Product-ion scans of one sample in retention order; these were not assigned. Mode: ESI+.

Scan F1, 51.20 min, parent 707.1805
DOMINANT, above 33% of base peak: [184.073]
INTERMEDIATE, 8-33%: [185.077]
MINOR, below 8%: [125.001, 224.062, 225.062, 300.063, 339.286, 340.294, 355.070, 356.070, 357.069, 360.032, 361.023, 372.107, 374.103, 430.089, 433.086, 447.112]

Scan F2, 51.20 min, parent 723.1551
DOMINANT, above 33% of base peak: [184.071, 185.076, 361.272]
INTERMEDIATE, 8-33%: [95.088, 240.899, 279.269, 287.234, 364.262, 365.263]
MINOR, below 8%: [90.042, 119.088, 164.005, 189.161, 217.153, 226.945, 254.884, 292.924, 464.422]

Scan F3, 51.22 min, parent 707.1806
DOMINANT, above 33% of base peak: [184.073]
INTERMEDIATE, 8-33%: [185.078]
MINOR, below 8%: [125.002, 225.057, 287.019, 299.060, 301.056, 339.289, 340.290, 355.067, 356.073, 357.066, 358.072, 360.029, 361.027, 373.099, 430.084, 446.114]

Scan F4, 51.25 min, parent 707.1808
DOMINANT, above 33% of base peak: [184.073]
MINOR, below 8%: [185.079, 186.080, 223.062, 225.063, 281.045, 299.062, 339.292, 340.297, 355.073, 356.075, 357.073, 361.031, 361.139, 365.260, 371.106, 373.099, 431.093]

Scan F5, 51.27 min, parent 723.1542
DOMINANT, above 33% of base peak: [184.072, 361.271]
INTERMEDIATE, 8-33%: [164.005, 185.075, 269.223, 279.268, 281.306, 287.235, 288.916, 339.283, 347.169, 362.272, 364.258, 723.160]
MINOR, below 8%: [135.116, 204.178, 220.933, 250.051]

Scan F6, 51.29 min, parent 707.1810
DOMINANT, above 33% of base peak: [184.073]
INTERMEDIATE, 8-33%: [185.075]
MINOR, below 8%: [124.998, 132.104, 186.083, 226.952, 285.019, 301.059, 340.290, 341.021, 355.069, 356.068, 357.066, 358.067, 372.171, 430.087, 463.215, 705.591]

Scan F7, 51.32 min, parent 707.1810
DOMINANT, above 33% of base peak: [184.073]
INTERMEDIATE, 8-33%: [707.174]
MINOR, below 8%: [104.107, 125.000, 185.076, 205.196, 224.066, 299.058, 299.088, 300.175, 339.294, 340.297, 356.072, 360.032, 372.100, 373.111, 374.105, 379.928]

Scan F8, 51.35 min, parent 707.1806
DOMINANT, above 33% of base peak: [184.073]
INTERMEDIATE, 8-33%: [185.076, 707.172]
MINOR, below 8%: [223.063, 225.063, 226.947, 226.977, 288.920, 299.067, 314.275, 339.289, 355.066, 356.075, 357.066, 358.078, 359.033, 373.100, 431.084]

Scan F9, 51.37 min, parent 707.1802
DOMINANT, above 33% of base peak: [184.073]
INTERMEDIATE, 8-33%: [185.076]
MINOR, below 8%: [124.999, 126.054, 181.159, 186.078, 223.064, 225.061, 226.951, 298.071, 339.284, 340.287, 356.064, 357.070, 359.025, 361.060, 362.031, 430.087]

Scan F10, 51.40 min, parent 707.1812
DOMINANT, above 33% of base peak: [184.073]
INTERMEDIATE, 8-33%: [707.173]
MINOR, below 8%: [98.986, 104.107, 106.937, 124.998, 169.012, 185.075, 299.061, 313.274, 339.288, 355.068, 356.078, 357.070, 365.256, 371.103, 373.096, 464.332]

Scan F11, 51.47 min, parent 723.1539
DOMINANT, above 33% of base peak: [184.075, 361.272]
INTERMEDIATE, 8-33%: [108.088, 109.101, 109.119, 121.097, 129.056, 133.099, 134.107, 164.007, 199.153, 203.178, 257.168, 359.253, 362.279, 363.280, 364.264, 365.263]

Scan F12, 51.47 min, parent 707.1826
DOMINANT, above 33% of base peak: [184.073]
INTERMEDIATE, 8-33%: [185.077]
MINOR, below 8%: [104.110, 125.000, 159.966, 183.958, 204.090, 227.044, 282.895, 288.915, 313.281, 340.291, 341.290, 355.077, 356.073, 361.016, 372.112, 373.094]

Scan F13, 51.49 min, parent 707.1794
DOMINANT, above 33% of base peak: [184.074]
MINOR, below 8%: [104.110, 107.844, 185.076, 186.078, 223.062, 224.065, 239.110, 252.146, 264.266, 288.918, 339.292, 340.290, 341.295, 355.070, 357.072, 361.026, 366.185]

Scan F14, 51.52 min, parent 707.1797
DOMINANT, above 33% of base peak: [184.073]
MINOR, below 8%: [98.061, 109.099, 138.056, 185.074, 228.955, 265.252, 271.149, 288.918, 299.068, 314.263, 339.294, 340.293, 357.070, 358.736, 374.107, 430.044, 430.091]

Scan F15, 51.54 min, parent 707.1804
DOMINANT, above 33% of base peak: [184.074]
MINOR, below 8%: [107.077, 121.101, 125.004, 133.066, 185.077, 265.246, 281.046, 288.928, 298.074, 300.062, 301.066, 340.289, 341.958, 356.077, 357.065, 373.099, 430.086]

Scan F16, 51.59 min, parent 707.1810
DOMINANT, above 33% of base peak: [184.073]
INTERMEDIATE, 8-33%: [185.077]
MINOR, below 8%: [124.998, 133.087, 142.168, 150.042, 185.116, 266.247, 283.022, 286.044, 299.073, 313.273, 339.287, 355.069, 357.083, 360.014, 521.138, 592.514]

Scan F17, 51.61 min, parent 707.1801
DOMINANT, above 33% of base peak: [184.073]
INTERMEDIATE, 8-33%: [185.074, 707.171]
MINOR, below 8%: [115.072, 125.000, 127.114, 145.125, 168.068, 184.026, 186.077, 223.082, 226.953, 308.290, 326.999, 328.317, 339.292, 340.287, 360.023]

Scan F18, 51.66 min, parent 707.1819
DOMINANT, above 33% of base peak: [184.073]
INTERMEDIATE, 8-33%: [185.076]
MINOR, below 8%: [101.004, 124.123, 124.999, 158.967, 186.043, 186.083, 226.950, 286.013, 293.033, 300.076, 315.282, 339.284, 352.882, 357.068, 360.029, 365.120]

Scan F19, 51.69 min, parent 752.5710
DOMINANT, above 33% of base peak: [184.074, 361.274, 362.277]
INTERMEDIATE, 8-33%: [121.099, 146.978, 189.168, 203.175, 226.951, 287.243, 289.288, 307.299, 308.312, 363.285, 387.289, 388.297, 389.302, 392.294, 694.510]

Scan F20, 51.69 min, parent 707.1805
DOMINANT, above 33% of base peak: [184.073]
MINOR, below 8%: [122.008, 125.001, 185.076, 186.074, 226.953, 283.276, 283.899, 286.007, 288.924, 301.065, 311.927, 357.070, 373.087, 431.125, 447.148, 488.853, 704.508]

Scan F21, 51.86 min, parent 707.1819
DOMINANT, above 33% of base peak: [184.074]
INTERMEDIATE, 8-33%: [185.073]
MINOR, below 8%: [125.000, 186.078, 224.069, 226.955, 239.095, 300.989, 314.273, 340.289, 341.293, 355.073, 357.060, 359.057, 360.022, 365.140, 626.476, 691.942]

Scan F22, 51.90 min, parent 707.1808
DOMINANT, above 33% of base peak: [184.074]
INTERMEDIATE, 8-33%: [185.078, 340.291]
MINOR, below 8%: [107.968, 150.147, 165.127, 167.051, 183.034, 223.067, 224.069, 226.962, 262.926, 285.016, 339.294, 359.015, 431.080, 602.203, 705.638]

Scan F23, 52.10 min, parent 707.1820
DOMINANT, above 33% of base peak: [184.074]
INTERMEDIATE, 8-33%: [185.076]
MINOR, below 8%: [104.103, 138.056, 168.914, 186.079, 228.024, 235.924, 280.273, 300.062, 314.274, 340.291, 355.073, 356.069, 357.078, 359.042, 465.306, 505.816]

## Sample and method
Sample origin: Homo sapiens
Mass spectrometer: maXis
Study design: Sputum samples from people with cystic fibrosis are compared with samples from non-CF (healthy) individuals by LC-MS/MS on a maXis instrument. The design supports a comparison of disease groups.
Clinical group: cystic fibrosis
Method: maXis instrument, HPLC
Material: sputum
Data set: CF sputum HPLC CF v non-CF maxis
MassIVE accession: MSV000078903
